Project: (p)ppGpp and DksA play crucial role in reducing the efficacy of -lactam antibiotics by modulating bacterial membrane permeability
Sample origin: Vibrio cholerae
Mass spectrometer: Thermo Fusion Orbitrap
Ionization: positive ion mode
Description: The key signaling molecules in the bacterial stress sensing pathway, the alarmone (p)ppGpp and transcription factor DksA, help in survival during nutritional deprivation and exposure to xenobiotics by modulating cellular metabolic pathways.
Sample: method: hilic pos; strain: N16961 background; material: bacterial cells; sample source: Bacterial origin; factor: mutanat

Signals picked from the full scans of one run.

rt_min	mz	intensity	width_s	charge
2.31	724.0138	6.6e3	47	-
2.31	347.5165	6.6e3	37	-
2.31	565.0211	5.3e3	23	-
2.31	529.5531	5.0e3	32	-
2.34	662.0607	7.8e4	47	-
2.34	723.0522	7.0e4	46	-
2.34	819.0738	3.5e4	42	-
2.34	611.0544	2.8e4	47	-
2.34	525.5590	1.5e4	40	-
2.34	876.5697	1.4e4	39	1
2.34	977.0854	1.4e4	26	-
2.34	524.5603	1.3e4	47	-
2.34	661.0619	1.1e4	40	-
2.34	825.0638	1.1e4	46	-
2.34	613.0520	9.3e3	28	-
2.34	685.5677	7.2e3	40	-
2.34	925.0801	7.0e3	19	-
2.34	712.8306	5.7e3	28	-
2.34	455.5202	5.6e3	32	-
2.34	126.0374	5.5e3	18	-
2.34	269.2112	4.9e3	11	-
2.37	418.5537	6.0e4	37	-
2.37	720.0543	4.8e4	46	-
2.37	474.5525	4.0e4	33	1
2.37	723.5319	3.4e4	58	-
2.37	708.0730	3.3e4	40	-
2.37	548.0662	2.5e4	42	-
2.37	872.5757	2.4e4	33	-
2.37	555.5544	2.0e4	40	1
2.37	711.5684	2.0e4	33	-
2.37	316.3092	1.8e4	26	2
2.37	102.1278	1.6e4	109	-
2.37	527.5560	1.2e4	19	-
2.37	686.5651	7.7e3	42	1
2.37	953.5776	6.7e3	14	-
2.40	471.5570	6.0e4	37	-
2.40	608.0589	5.4e4	42	-
2.40	88.0637	5.2e4	44	-
2.40	473.5540	5.2e4	37	-
2.40	445.0552	5.0e4	37	-
